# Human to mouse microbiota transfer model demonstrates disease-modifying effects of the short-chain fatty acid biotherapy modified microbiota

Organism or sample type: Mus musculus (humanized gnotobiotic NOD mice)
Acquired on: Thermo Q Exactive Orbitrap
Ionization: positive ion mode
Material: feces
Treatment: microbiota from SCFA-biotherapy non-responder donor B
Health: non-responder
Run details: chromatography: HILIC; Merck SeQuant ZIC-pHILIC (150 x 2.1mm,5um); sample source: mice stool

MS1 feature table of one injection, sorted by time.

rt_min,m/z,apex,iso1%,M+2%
5.93,285.1443,1.4e6,-,-
5.93,304.1184,1.1e6,-,-
5.93,211.1081,1.1e6,-,-
5.93,304.1391,1.1e6,-,-
5.94,364.1385,2.5e6,-,-
5.94,192.0694,1.9e6,-,-
5.94,366.1544,1.9e6,-,-
5.94,204.1236,1.5e6,-,-
5.94,396.1656,1.4e6,-,-
5.94,286.1284,1.3e6,-,-
5.94,206.0820,1.2e6,-,-
5.94,421.1642,1.1e6,-,-
5.94,204.1432,1.0e6,-,-
5.96,368.1340,1.5e6,-,-
5.96,378.1185,1.1e6,-,-
5.97,248.0923,2.7e6,-,-
5.97,232.1184,1.7e6,-,-
5.97,212.1372,1.1e6,-,-
5.97,128.0709,1.0e6,-,-
5.99,426.1969,1.4e6,-,-
5.99,325.1555,1.2e6,-,-
6.00,444.2137,2.1e6,-,-
6.00,369.1657,1.9e6,-,-
6.00,316.1390,1.8e6,-,-
6.00,296.1491,1.3e6,-,-
6.00,307.1291,1.2e6,-,-
6.00,276.1448,1.1e6,-,-
6.00,242.1140,1.1e6,-,-
6.00,324.1078,1.1e6,-,-
6.02,310.1284,3.6e6,-,-
6.02,256.1182,2.8e6,-,-
6.02,229.1551,2.4e6,-,-
6.02,336.1434,2.1e6,-,-
6.02,216.1235,2.0e6,-,-
6.02,238.1079,1.9e6,-,-
6.02,240.0694,1.9e6,-,-
6.02,278.1021,1.7e6,-,-
6.02,273.1241,1.5e6,-,-
6.02,149.0747,1.4e6,-,-
6.02,344.1834,1.2e6,-,-
6.02,246.1235,1.0e6,-,-
6.02,152.0710,1.0e6,-,-
6.02,320.1622,1.0e6,-,-
6.02,211.0606,9.7e5,-,-
6.03,255.0858,4.2e6,-,-
6.03,233.1500,4.2e6,-,-
6.03,296.1129,3.1e6,-,-
6.03,242.1026,2.2e6,-,-
6.03,190.1080,2.1e6,-,-
6.03,240.0871,1.7e6,-,-
6.03,314.1231,1.7e6,-,-
6.03,199.0607,1.6e6,-,-
6.03,182.0810,1.6e6,-,-
6.03,141.1137,1.6e6,-,-
6.03,328.1387,1.6e6,-,-
6.03,300.1438,1.5e6,-,-
6.03,381.1384,1.4e6,-,-
6.03,241.1185,1.3e6,-,-
6.03,379.1023,1.3e6,-,-
6.03,338.1601,1.2e6,-,-
6.03,314.1594,1.2e6,-,-
6.03,302.1234,1.1e6,-,-
6.03,219.0868,1.1e6,-,-
6.03,310.0913,1.1e6,-,-
6.03,275.1607,1.0e6,-,-
6.05,279.1357,4.0e6,-,-
6.05,324.1435,3.7e6,-,-
6.05,325.0918,3.5e6,-,-
6.05,268.1178,3.1e6,-,-
6.05,322.1269,2.9e6,-,-
6.05,282.1329,2.2e6,-,-
6.05,308.1122,2.1e6,-,-
6.05,252.1233,2.0e6,-,-
6.05,214.1079,2.0e6,-,-
6.05,227.1757,2.0e6,-,-
6.05,252.0870,2.0e6,-,-
6.05,271.0579,2.0e6,-,-
6.05,307.1520,1.9e6,-,-
6.05,354.1545,1.8e6,-,-
6.05,326.1230,1.8e6,-,-
6.05,309.1440,1.7e6,-,-
6.05,271.1123,1.7e6,-,-
6.05,184.0974,1.5e6,-,-
6.05,367.1512,1.3e6,-,-
6.05,356.1704,1.3e6,-,-
6.05,283.1659,1.2e6,-,-
6.05,263.1030,1.2e6,-,-
6.05,254.0746,1.2e6,-,-
6.05,296.1625,1.1e6,-,-
6.05,306.1917,1.1e6,-,-
6.05,258.0793,1.1e6,-,-
6.05,213.0987,1.1e6,-,-
6.05,246.0977,1.0e6,-,-
6.05,262.1655,1.0e6,-,-
6.06,243.0869,5.4e6,-,-
6.06,352.1383,5.1e6,23,-
6.06,270.0977,4.9e6,-,-
6.06,281.0920,3.2e6,-,-
6.06,200.0924,2.9e6,-,-
6.06,254.1503,2.6e6,-,-
6.06,196.0975,2.6e6,-,-
6.06,280.1178,2.0e6,-,-
6.06,172.0972,2.0e6,-,-
6.06,284.1122,1.9e6,-,-
6.06,198.0767,1.5e6,-,-
6.06,398.1446,1.5e6,-,-
6.06,234.0771,1.4e6,-,-
6.06,262.1076,1.3e6,-,-
6.06,288.1426,1.3e6,-,-
6.06,194.0821,1.2e6,-,-
6.06,174.1129,1.2e6,-,-
6.08,397.1134,2.7e6,-,-
6.08,326.1584,2.5e6,-,-
6.08,271.1301,2.2e6,-,-
6.08,170.0816,1.8e6,-,-
6.08,222.0769,1.7e6,-,-
6.08,241.0713,1.7e6,-,-
6.08,295.1292,1.5e6,-,-
6.08,381.1659,1.2e6,-,-
6.08,284.1256,1.1e6,-,-
6.08,271.0422,1.1e6,-,-
6.08,264.0869,1.1e6,-,-
6.08,360.1651,1.0e6,-,-
6.08,318.1545,1.0e6,-,-
6.09,266.1023,2.9e6,-,-
6.09,244.1185,2.4e6,-,-
6.09,270.1339,1.9e6,-,-
6.09,236.0925,1.9e6,-,-
6.09,282.0970,1.7e6,-,-
6.09,228.0871,1.6e6,-,-
6.09,383.1534,1.6e6,-,-
6.09,372.1650,1.4e6,-,-
6.09,424.1606,1.1e6,-,-
6.09,250.1917,9.9e5,-,-
6.11,130.0865,2.1e6,-,-
6.11,370.1493,2.0e6,-,-
6.11,188.0922,1.6e6,-,-
6.11,564.1406,1.6e6,-,-
6.11,358.1493,1.3e6,-,-
6.11,183.0657,1.3e6,-,-
6.11,140.0709,1.3e6,-,-
6.11,104.0708,1.3e6,-,-
6.11,144.0659,1.2e6,-,-
6.11,224.1031,1.1e6,-,-
6.11,203.0920,1.1e6,-,-
6.11,468.1862,1.0e6,-,-
6.11,342.1190,9.8e5,-,-
6.12,283.1413,4.2e6,-,-
6.12,298.1283,2.3e6,-,-
6.12,255.1336,2.1e6,-,-
6.12,473.2138,1.7e6,-,-
6.12,202.1080,1.3e6,-,-
6.12,310.1470,1.3e6,-,-
6.12,253.1185,1.2e6,-,-
6.12,260.1610,1.1e6,-,-
6.12,256.1298,1.0e6,-,-
6.14,151.0968,3.0e6,-,-
6.14,294.1330,1.8e6,-,-
6.14,260.1134,1.4e6,-,-
6.14,344.1331,1.1e6,-,-
6.14,216.0871,1.0e6,-,-
6.14,197.0926,9.8e5,-,-
6.15,235.0606,2.8e6,-,-
6.15,271.0511,1.9e6,-,-
6.15,165.0549,1.5e6,-,-
6.15,168.1235,1.3e6,-,-
6.15,368.1708,1.2e6,-,-
6.15,100.0785,1.1e6,-,-
6.15,176.0922,1.0e6,-,-
6.17,158.0816,1.9e6,-,-
6.17,199.1447,1.9e6,-,-
6.17,262.1294,1.2e6,-,-
6.17,207.0658,1.2e6,-,-
6.18,196.0610,1.2e6,-,-
6.20,408.1654,3.1e6,-,-
6.20,186.0766,2.4e6,-,-
6.20,351.1678,1.4e6,-,-
6.20,189.0697,1.3e6,-,-
6.20,356.1338,1.2e6,-,-
6.21,309.0376,3.9e6,-,-
6.23,227.1028,3.6e6,-,-
6.23,214.1190,1.3e6,-,-
6.23,303.1343,1.3e6,-,-
6.23,374.1442,1.1e6,-,-
6.23,278.1246,9.8e5,-,-
6.24,334.0900,1.0e6,-,-
6.26,168.1136,1.7e6,-,-
6.26,192.1388,1.1e6,-,-
6.28,174.0766,1.9e6,-,-
6.28,248.1141,1.9e6,-,-
6.32,156.0659,1.8e6,-,-
6.35,266.1244,1.1e6,-,-
6.38,169.0976,1.1e6,-,-
6.41,218.1028,1.4e6,-,-
6.43,276.1084,1.3e6,-,-
6.43,285.1570,1.2e6,-,-
6.53,127.0504,1.0e6,-,-
6.55,240.0694,2.3e6,-,-
6.55,295.1655,2.3e6,-,-
6.55,210.0766,2.0e6,-,-
